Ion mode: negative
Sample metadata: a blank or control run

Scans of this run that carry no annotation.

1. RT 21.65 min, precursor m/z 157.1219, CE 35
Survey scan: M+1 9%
78.958 | 1
87.044 | 1
90.970 | 6
97.064 | 1
102.009 | 2
113.059 | 2
130.003 | 1
157.122 | 100

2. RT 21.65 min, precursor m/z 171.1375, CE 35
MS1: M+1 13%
59.012 | 1
71.049 | 1
73.028 | 1
84.008 | 1
89.013 | 1
96.959 | 5
99.080 | 1
109.064 | 1
111.080 | 1
112.904 | 1
125.096 | 1
127.075 | 6
127.111 | 4
142.964 | 1
144.019 | 3
145.014 | 1
171.138 | 100

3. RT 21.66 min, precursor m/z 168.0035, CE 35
65.997 | 5
81.952 | 17
96.056 | 3
97.987 | 100
124.998 | 27
125.034 | 4
125.096 | 7
140.993 | 21
150.937 | 2
153.005 | 6
168.005 | 4

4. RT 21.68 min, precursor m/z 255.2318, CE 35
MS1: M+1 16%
236.907 | 1
255.232 | 100

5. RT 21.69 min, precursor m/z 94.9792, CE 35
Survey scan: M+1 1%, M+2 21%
76.969 | 100
94.979 | 80

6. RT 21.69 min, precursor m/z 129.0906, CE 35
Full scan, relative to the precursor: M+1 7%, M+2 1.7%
57.033 | 3
58.028 | 2
59.012 | 7
65.997 | 1
71.012 | 1
74.023 | 1
82.067 | 1
82.073 | 1
83.049 | 4
85.028 | 1
85.064 | 6
86.060 | 2
88.039 | 5
110.939 | 2
111.044 | 4
111.938 | 2
112.039 | 2
129.091 | 100

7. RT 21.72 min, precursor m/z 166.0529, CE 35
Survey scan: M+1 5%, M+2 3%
68.994 | 1
79.956 | 30
80.964 | 3
97.003 | 1
150.008 | 1
166.053 | 100

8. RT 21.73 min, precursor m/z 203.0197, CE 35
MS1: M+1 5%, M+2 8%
65.997 | 4
77.013 | 25
87.007 | 2
89.013 | 12
105.008 | 12
105.992 | 2
116.024 | 3
117.008 | 3
121.003 | 30
132.019 | 9
133.003 | 30
135.944 | 4
137.939 | 4
148.013 | 4
148.998 | 22
160.013 | 13
176.009 | 100
203.020 | 5

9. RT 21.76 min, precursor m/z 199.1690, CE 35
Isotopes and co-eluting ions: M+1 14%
78.957 | 3
102.009 | 1
111.080 | 1
126.008 | 1
137.095 | 1
154.003 | 1
154.958 | 7
155.106 | 2
155.143 | 1
181.998 | 5
199.169 | 100

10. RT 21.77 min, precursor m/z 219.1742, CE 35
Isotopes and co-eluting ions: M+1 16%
65.013 | 1
65.997 | 1
73.092 | 1
78.909 | 1
78.957 | 2
94.992 | 1
106.003 | 1
124.998 | 1
136.014 | 2
148.998 | 3
149.982 | 1
157.999 | 1
176.009 | 2
200.902 | 2
201.988 | 2
219.174 | 100

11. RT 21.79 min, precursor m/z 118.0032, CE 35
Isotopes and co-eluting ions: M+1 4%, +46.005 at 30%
59.012 | 3
65.013 | 1
65.997 | 5
73.028 | 2
74.031 | 4
91.029 | 2
94.882 | 2
94.992 | 21
118.003 | 100

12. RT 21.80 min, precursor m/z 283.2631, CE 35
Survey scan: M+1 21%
113.998 | 1
166.053 | 2
182.892 | 1
265.837 | 1
283.263 | 100

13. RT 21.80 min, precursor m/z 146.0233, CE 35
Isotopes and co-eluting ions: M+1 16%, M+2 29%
59.012 | 2
61.987 | 5
65.997 | 7
71.926 | 2
74.023 | 4
85.028 | 3
102.034 | 6
118.028 | 6
119.024 | 5
146.023 | 100

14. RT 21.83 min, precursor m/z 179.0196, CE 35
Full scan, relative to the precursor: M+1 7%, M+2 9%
65.013 | 100
65.997 | 53
93.008 | 6
94.992 | 6
108.019 | 17
109.003 | 79
136.014 | 54
152.009 | 5
161.994 | 4
179.022 | 5

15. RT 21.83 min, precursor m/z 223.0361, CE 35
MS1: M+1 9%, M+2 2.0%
126.008 | 8
153.019 | 32
156.942 | 11
168.030 | 6
179.023 | 3
180.030 | 100
196.025 | 4
206.010 | 26
223.038 | 25

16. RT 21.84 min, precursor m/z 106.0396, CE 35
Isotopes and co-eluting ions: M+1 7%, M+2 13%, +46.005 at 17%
53.037 | 1
64.018 | 5
65.013 | 14
65.997 | 1
69.049 | 1
106.040 | 100

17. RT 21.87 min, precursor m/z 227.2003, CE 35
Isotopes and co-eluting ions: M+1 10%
62.955 | 1
73.028 | 1
128.939 | 1
172.014 | 1
172.214 | 1
199.024 | 1
227.201 | 100

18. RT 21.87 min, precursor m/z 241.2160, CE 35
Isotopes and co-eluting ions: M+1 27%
69.033 | 3
155.035 | 4
166.838 | 3
225.025 | 12
241.216 | 100

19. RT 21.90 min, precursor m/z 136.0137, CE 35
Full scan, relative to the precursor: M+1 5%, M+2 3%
65.013 | 21
65.997 | 64
93.008 | 12
109.003 | 4
109.941 | 26
136.014 | 100

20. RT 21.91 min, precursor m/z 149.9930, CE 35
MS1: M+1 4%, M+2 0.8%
65.997 | 2
97.986 | 5
106.003 | 84
107.006 | 2
109.003 | 2
109.039 | 2
121.998 | 14
123.019 | 2
124.014 | 2
136.015 | 6
149.993 | 100

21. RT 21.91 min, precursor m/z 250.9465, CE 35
153.019 | 5
154.958 | 3
165.020 | 3
166.053 | 5
180.030 | 47
181.008 | 2
206.010 | 19
207.041 | 2
208.025 | 3
214.925 | 100
232.936 | 28

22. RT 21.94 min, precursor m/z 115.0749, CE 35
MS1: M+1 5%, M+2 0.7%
59.012 | 5
68.926 | 1
69.033 | 1
71.012 | 6
71.049 | 19
72.044 | 2
72.052 | 1
73.039 | 1
74.023 | 2
74.992 | 5
78.030 | 1
81.060 | 1
81.064 | 1
87.055 | 1
89.013 | 1
97.028 | 3
97.039 | 1
98.023 | 2
115.075 | 100

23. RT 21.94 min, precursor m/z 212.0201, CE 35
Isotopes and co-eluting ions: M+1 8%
63.961 | 2
64.969 | 4
65.013 | 3
65.997 | 4
88.005 | 4
114.008 | 7
118.003 | 5
139.016 | 6
142.003 | 4
145.014 | 3
148.112 | 4
169.014 | 5
184.025 | 2
185.009 | 100
194.951 | 2
212.020 | 42

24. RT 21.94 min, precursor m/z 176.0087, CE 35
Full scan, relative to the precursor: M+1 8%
65.960 | 3
65.997 | 11
77.013 | 39
78.958 | 100
90.008 | 11
105.008 | 4
121.003 | 64
133.924 | 4
148.997 | 35
158.924 | 28
167.993 | 6
176.009 | 74

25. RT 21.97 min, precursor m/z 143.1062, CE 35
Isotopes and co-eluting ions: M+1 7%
59.012 | 1
71.012 | 1
71.049 | 1
73.028 | 2
74.023 | 1
83.048 | 1
89.013 | 1
97.065 | 1
99.044 | 5
99.080 | 2
99.924 | 5
100.002 | 4
100.075 | 1
115.039 | 1
125.059 | 1
143.106 | 100

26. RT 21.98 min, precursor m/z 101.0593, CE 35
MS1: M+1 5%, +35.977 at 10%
56.994 | 11
57.033 | 1
58.028 | 2
60.007 | 1
60.992 | 18
73.028 | 1
73.995 | 1
99.041 | 2
101.059 | 100

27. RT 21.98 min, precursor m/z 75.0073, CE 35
53.156 | 1
57.992 | 1
59.966 | 2
72.992 | 5
73.196 | 1
75.007 | 100

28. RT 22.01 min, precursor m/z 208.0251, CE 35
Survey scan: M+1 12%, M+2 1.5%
114.008 | 1
126.008 | 5
153.019 | 18
154.023 | 1
165.019 | 6
179.022 | 27
180.030 | 18
181.014 | 1
190.014 | 1
206.010 | 3
208.025 | 100

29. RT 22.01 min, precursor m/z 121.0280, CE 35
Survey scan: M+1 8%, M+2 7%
65.997 | 5
93.033 | 4
94.028 | 5
94.992 | 70
121.028 | 100

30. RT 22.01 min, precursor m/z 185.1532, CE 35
60.992 | 10
65.013 | 33
65.997 | 11
73.028 | 2
89.013 | 2
97.064 | 2
102.008 | 10
109.940 | 2
114.008 | 23
115.011 | 2
122.966 | 5
123.080 | 3
125.096 | 7
130.004 | 2
135.944 | 52
140.976 | 2
141.019 | 5
141.090 | 9
141.126 | 2
142.003 | 4
157.998 | 11
185.153 | 100
